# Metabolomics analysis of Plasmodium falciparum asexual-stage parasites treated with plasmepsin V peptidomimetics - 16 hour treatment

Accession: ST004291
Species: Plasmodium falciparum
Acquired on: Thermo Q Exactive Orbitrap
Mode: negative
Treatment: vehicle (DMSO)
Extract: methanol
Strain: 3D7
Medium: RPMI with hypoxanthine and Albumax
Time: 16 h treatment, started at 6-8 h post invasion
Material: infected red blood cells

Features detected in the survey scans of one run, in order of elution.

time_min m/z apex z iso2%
0.68 125.900 7.9e4 - -
0.68 1037.659 7.6e4 - -
0.68 906.737 6.6e4 - -
0.68 188.906 5.2e4 - -
0.70 641.825 8.8e4 - -
0.72 732.431 7.5e4 - -
0.72 122.977 7.4e4 - -
0.72 717.448 6.7e4 - -
0.72 700.484 6.2e4 - -
0.72 297.153 6.0e4 - -
0.73 613.300 1.1e5 - -
0.73 326.188 5.5e4 - -
0.75 1142.619 1.0e5 - -
0.75 228.908 1.0e5 - -
0.75 845.230 9.4e4 - -
0.75 931.192 6.4e4 - -
0.75 803.073 6.2e4 - -
0.76 1120.633 1.0e5 - -
0.76 758.770 7.9e4 - -
0.76 486.855 7.4e4 - -
0.78 473.860 1.8e5 - -
0.78 515.851 1.2e5 - -
0.78 1001.334 1.0e5 - -
0.80 495.842 1.1e5 - -
0.80 992.687 7.5e4 - -
0.81 919.698 9.2e4 - -
0.83 188.912 1.2e5 - -
0.83 610.825 1.1e5 - -
0.83 228.895 9.6e4 - -
0.84 165.019 8.3e4 - -
0.86 769.773 1.1e5 - -
0.86 898.211 6.6e4 - -
0.88 800.774 1.1e5 - -
0.89 1116.639 9.5e4 - -
0.89 1015.677 6.6e4 - -
0.89 185.112 6.1e4 - -
0.91 719.766 1.1e5 - -
0.91 686.281 1.1e5 - -
0.91 928.720 7.8e4 - -
0.91 655.292 7.1e4 - -
0.92 1071.976 9.6e4 - -
0.92 1003.672 9.1e4 - -
0.94 560.317 1.1e5 - -
0.94 845.228 8.3e4 - -
0.94 228.901 7.4e4 - -
0.94 754.418 7.4e4 - -
0.96 838.060 2.0e5 - -
0.96 122.956 7.7e4 - -
0.96 822.754 7.6e4 - -
0.96 379.890 7.1e4 - -
0.96 875.736 5.6e4 - -
0.97 188.969 1.1e5 - -
0.97 188.916 8.4e4 - -
0.97 122.983 7.7e4 - -
0.97 730.786 6.6e4 - -
0.97 1056.654 6.2e4 - -
0.99 758.778 9.6e4 - -
0.99 746.758 6.7e4 - -
0.99 704.107 6.3e4 - -
0.99 390.379 6.0e4 - -
1.00 747.790 1.2e5 - -
1.00 864.734 9.1e4 - -
1.00 972.683 9.1e4 - -
1.00 719.096 7.2e4 - -
1.00 961.694 5.6e4 - -
1.00 103.413 5.5e4 - -
1.00 486.855 5.1e4 - -
1.02 813.736 1.1e5 - -
1.02 652.817 8.1e4 - -
1.03 749.765 1.2e5 - -
1.03 169.098 8.8e4 - -
1.03 984.178 7.1e4 - -
1.03 154.088 6.0e4 - -
1.05 613.300 1.3e5 - -
1.05 895.370 1.3e5 - -
1.05 739.762 8.7e4 - -
1.05 250.037 6.4e4 - -
1.07 122.977 1.1e5 - -
1.07 966.014 9.9e4 - -
1.07 294.938 7.9e4 - -
1.08 125.900 1.2e5 - -
1.08 652.791 9.3e4 - -
1.08 199.170 8.0e4 - -
1.10 122.956 7.7e4 - -
1.10 579.276 7.0e4 - -
1.10 297.153 6.5e4 - -
1.10 702.793 5.5e4 - -
1.10 119.050 5.3e4 - -
1.11 780.761 1.3e5 - -
1.11 855.729 1.0e5 - -
1.11 754.419 6.4e4 - -
1.13 1037.660 7.0e4 - -
1.13 829.422 6.8e4 - -
1.15 515.851 1.4e5 - -
1.15 495.842 1.1e5 - -
1.15 1049.989 8.1e4 - -
1.15 115.076 7.0e4 - -
1.16 277.145 6.4e4 - -
1.18 122.977 8.0e4 - -
1.18 683.819 7.8e4 - -
1.18 504.859 6.8e4 - -
1.19 228.908 1.3e5 - -
1.19 122.958 9.2e4 - -
1.19 188.973 8.6e4 - -
1.19 441.891 6.1e4 - -
1.21 614.802 8.2e4 - -
1.21 730.787 7.4e4 - -
1.21 906.737 6.2e4 - -
1.21 898.212 5.7e4 - -
1.23 878.212 7.4e4 - -
1.24 1001.335 1.1e5 - -
1.24 171.139 7.4e4 - -
1.26 91.639 9.4e4 - -
1.26 233.103 7.8e4 - -
1.26 767.748 7.3e4 - -
1.26 939.705 6.3e4 - -
1.27 221.155 6.1e4 - -
1.29 495.842 9.9e4 - -
1.29 379.890 8.0e4 - -
1.29 294.869 7.5e4 - -
1.29 630.834 7.4e4 - -
1.29 122.955 5.8e4 - -
1.29 100.993 5.4e4 - -
1.31 860.384 8.3e4 - -
1.31 524.868 7.1e4 - -
1.31 702.791 7.1e4 - -
1.31 738.114 7.0e4 - -
1.31 717.447 6.4e4 - -
1.32 473.859 1.6e5 - -
1.32 485.854 8.9e4 - -
1.32 931.193 6.8e4 - -
1.34 294.180 1.0e5 - -
1.34 228.888 8.1e4 - -
1.34 560.817 6.7e4 - -
1.34 789.740 6.3e4 - -
1.34 122.983 6.3e4 - -
1.35 767.417 1.7e5 - -
1.35 188.968 1.2e5 - -
1.35 895.371 1.1e5 - -
1.35 866.721 1.0e5 - -
1.35 228.969 8.5e4 - -
1.35 91.639 8.0e4 - -
1.35 686.781 6.3e4 - -
1.37 739.262 1.1e5 - -
1.37 420.878 9.3e4 - -
1.37 1085.310 8.8e4 - -
1.39 188.954 1.3e5 - -
1.39 719.265 1.1e5 - -
1.39 746.755 9.5e4 - -
1.39 783.464 8.2e4 - -
1.39 228.901 7.5e4 - -
1.39 163.964 7.2e4 - -
1.39 100.997 6.7e4 - -
1.39 655.292 6.3e4 - -
1.40 188.917 8.6e4 - -
1.40 683.821 5.5e4 - -
1.42 758.777 1.2e5 - -
1.42 1116.641 7.4e4 - -
1.42 126.905 6.4e4 - -
1.43 228.908 1.4e5 - -
1.43 724.773 1.1e5 - -
1.43 972.684 1.0e5 - -
1.43 739.434 7.4e4 - -
1.43 842.764 6.9e4 - -
1.45 1107.296 6.2e4 - -
1.45 157.051 4.7e4 - -
1.48 928.720 7.7e4 - -
1.48 919.699 5.7e4 - -
1.50 256.237 7.9e4 - -
1.50 739.763 7.8e4 - -
1.50 1056.653 6.4e4 - -
1.51 648.120 1.3e5 - -
1.51 864.733 1.1e5 - -
1.51 1071.979 8.2e4 - -
1.51 504.860 7.7e4 - -
1.51 641.826 6.6e4 - -
1.53 661.452 1.1e5 - -
1.53 1037.157 5.6e4 2 -
1.54 123.902 1.5e5 - -
1.54 679.505 1.1e5 - -
1.54 633.798 6.2e4 - -
1.56 122.977 8.2e4 - -
1.56 312.011 7.0e4 - -
1.56 100.993 6.5e4 - -
1.58 188.911 1.6e5 - -
1.58 228.894 1.3e5 - -
1.58 122.952 8.3e4 - -
1.59 855.728 1.4e5 - -
1.59 705.798 1.1e5 - -
1.59 845.230 9.9e4 - -
1.59 91.639 9.6e4 - -
1.59 932.694 7.2e4 - -
1.59 710.119 6.4e4 - -
1.61 792.747 6.8e4 - -
1.61 122.956 6.4e4 - -
1.61 334.918 5.4e4 - -
1.62 537.833 1.6e5 - -
1.62 1071.975 9.8e4 - -
1.62 206.047 8.6e4 - -
1.62 1085.310 8.0e4 - -
1.62 842.764 7.8e4 - -
1.62 898.210 7.4e4 - -
1.62 185.112 6.8e4 - -
1.64 822.754 1.1e5 - -
1.64 580.314 1.1e5 - -
1.64 732.430 6.7e4 - -
1.66 686.781 9.8e4 - -
1.69 800.773 1.1e5 - -
1.69 122.958 8.9e4 - -
1.69 164.964 6.6e4 - -
1.69 928.718 5.7e4 - -
1.70 716.790 1.1e5 - -
1.70 199.171 1.0e5 - -
1.70 224.166 1.0e5 - -
1.70 906.741 7.3e4 - -
1.72 188.963 9.4e4 - -
1.72 206.930 5.6e4 - -
1.72 630.835 5.4e4 - -
1.75 599.833 1.0e5 - -
1.75 652.814 1.0e5 - -
1.75 655.291 6.7e4 - -
1.77 825.227 1.1e5 - -
1.77 1120.632 8.3e4 - -
1.77 845.229 8.2e4 2 -
1.77 836.751 6.8e4 - -
1.77 939.706 6.1e4 - -
1.78 610.825 1.5e5 - -
1.78 754.420 7.9e4 - -
1.78 762.485 7.1e4 - -
1.80 931.695 1.5e5 1 -
1.80 944.024 1.4e5 - -
1.80 188.916 8.5e4 - -
1.80 228.901 7.1e4 - -
1.81 860.049 1.8e5 - -
1.81 228.913 8.8e4 - -
1.83 495.841 1.2e5 - -
1.83 855.728 1.0e5 - -
1.83 727.782 8.7e4 - -
1.83 853.757 8.6e4 - -
1.83 724.775 8.3e4 - -
1.83 730.785 7.9e4 - -
1.83 772.749 6.7e4 - -
1.83 714.817 6.6e4 - -
1.85 1142.618 1.3e5 - -
1.86 228.893 1.2e5 - -
1.86 710.122 8.1e4 - -
1.86 972.687 7.0e4 - -
1.88 866.720 1.3e5 - -
1.89 91.639 9.1e4 - -
1.89 1089.639 7.0e4 - -
1.89 739.433 5.4e4 - -
1.91 864.732 1.1e5 - -
1.91 738.115 9.9e4 - -
1.93 188.968 1.4e5 - -
1.93 686.280 1.3e5 - -
1.93 666.782 8.1e4 - -
1.94 515.851 1.5e5 - -
1.94 228.970 1.0e5 - -
1.94 188.906 9.3e4 - -
1.94 122.984 8.3e4 - -
1.94 228.887 7.2e4 - -
1.94 992.691 5.6e4 - -
1.96 297.153 6.3e4 - -
1.97 873.382 1.5e5 - -
1.97 614.802 1.1e5 - -
1.97 931.194 9.9e4 - -
1.97 294.938 8.7e4 - -
1.99 813.737 1.2e5 - -
1.99 122.000 1.0e5 - -
2.00 125.900 1.0e5 - -
2.00 758.774 1.0e5 - -
2.02 1037.156 9.5e4 - -
2.02 548.825 9.0e4 - -
2.02 979.348 8.6e4 - -
2.02 1056.655 8.4e4 - -
2.02 112.986 8.1e4 - -
2.02 269.928 6.1e4 - -
2.02 103.413 5.6e4 - -
2.04 379.890 1.2e5 - -
2.04 878.211 8.6e4 - -
2.04 919.701 6.9e4 - -
2.05 694.809 1.3e5 - -
2.05 655.290 6.9e4 - -
2.07 294.869 9.8e4 - -
2.07 143.035 6.7e4 - -
2.08 648.118 1.1e5 - -
2.08 206.930 6.9e4 - -
2.08 506.793 4.6e4 - -
2.10 838.061 1.5e5 - -
2.12 188.911 1.5e5 - -
2.12 188.962 1.3e5 - -
2.12 610.825 1.3e5 - -
2.12 122.953 1.2e5 - -
2.12 122.958 1.1e5 - -
2.12 702.793 9.9e4 - -
2.12 122.980 9.6e4 - -
2.12 630.836 7.1e4 - -
2.12 579.275 6.7e4 - -
2.12 206.976 5.7e4 - -
2.12 294.948 5.1e4 - -
2.13 188.973 1.1e5 - -
2.13 719.097 8.7e4 - -
2.13 100.974 8.4e4 - -
2.13 294.848 7.9e4 - -
2.13 1177.940 6.2e4 - -
2.15 736.799 1.2e5 - -
2.15 294.938 8.2e4 - -
2.16 168.962 9.1e4 - -
2.18 1001.335 1.2e5 - -
2.18 886.726 1.2e5 - -
2.18 1049.990 9.8e4 - -
2.18 906.738 6.4e4 - -
2.18 772.749 6.4e4 - -
2.20 707.771 1.5e5 - -
2.20 826.732 1.2e5 - -
2.20 557.294 1.0e5 - -
2.20 754.421 1.0e5 - -
2.20 727.783 9.0e4 - -
2.21 485.854 1.1e5 - -
2.21 689.453 6.4e4 - -
2.21 144.111 6.4e4 - -
2.23 811.765 1.1e5 - -
2.23 738.114 9.8e4 - -
2.23 91.639 8.8e4 - -
2.23 1056.654 6.2e4 - -
2.24 944.026 1.2e5 - -
2.26 504.860 7.9e4 - -
2.26 548.827 7.3e4 - -
2.28 873.382 1.6e5 - -
2.28 972.685 6.9e4 - -
2.28 334.918 4.5e4 - -
2.29 580.314 1.3e5 - -
2.29 91.638 8.8e4 - -
2.29 746.756 8.0e4 - -
2.29 142.982 7.7e4 - -
2.29 739.433 4.6e4 - -
2.32 613.300 1.2e5 - -
2.32 122.958 1.1e5 - -
2.32 100.979 9.2e4 - -
2.32 661.453 7.4e4 - -
2.34 866.721 1.3e5 - -
2.34 928.719 8.5e4 - -
2.34 400.814 8.1e4 - -
2.34 334.855 6.9e4 - -
2.34 932.691 6.2e4 - -
2.37 188.968 1.4e5 - -
2.37 188.916 1.1e5 - -
2.37 228.969 1.0e5 - -
2.37 122.983 9.3e4 - -
2.37 228.901 8.8e4 - -
2.37 294.959 6.0e4 - -
2.39 188.907 1.4e5 - -
2.39 228.888 9.4e4 - -
2.39 122.952 9.0e4 - -
2.39 294.938 8.9e4 - -
2.39 789.783 7.6e4 - -
2.39 188.974 6.4e4 - -
2.40 228.913 1.2e5 - -
2.40 730.786 8.1e4 - -
2.40 845.732 7.4e4 - -
2.40 655.290 6.6e4 2 -
2.40 441.891 4.7e4 - -
2.40 829.422 4.6e4 - -
2.42 853.757 8.5e4 - -
2.42 141.982 7.3e4 - -
2.42 225.173 4.5e4 - -
2.43 944.023 1.2e5 - -
2.43 294.869 9.8e4 - -
2.43 91.639 9.7e4 - -
2.43 919.703 7.4e4 - -
2.43 235.170 6.9e4 - -
2.43 931.193 6.7e4 - -
2.47 130.087 6.9e4 - -
2.47 250.037 6.9e4 - -
2.48 303.909 2.1e5 - -
2.48 838.061 1.5e5 - -
2.48 719.766 1.2e5 - -
2.48 91.639 8.5e4 - -
2.48 599.834 8.0e4 - -
2.50 741.504 8.8e4 - -
2.50 1056.652 7.8e4 - -
2.50 274.926 5.7e4 - -
2.51 557.842 1.1e5 - -
2.51 122.979 8.0e4 - -
2.53 732.430 8.2e4 - -
2.55 1120.630 1.2e5 - -
2.55 228.976 9.2e4 - -
2.55 277.145 8.0e4 - -
2.55 100.997 6.9e4 - -
2.55 225.149 4.8e4 - -
2.56 895.369 1.3e5 - -
2.56 560.317 1.3e5 - -
2.56 932.696 9.3e4 - -
2.56 1089.639 9.0e4 - -
2.56 1085.311 7.9e4 - -
2.56 357.907 6.5e4 - -
2.56 633.798 6.3e4 - -
2.58 228.908 1.6e5 - -
2.58 736.799 1.2e5 - -
2.58 91.638 8.6e4 - -
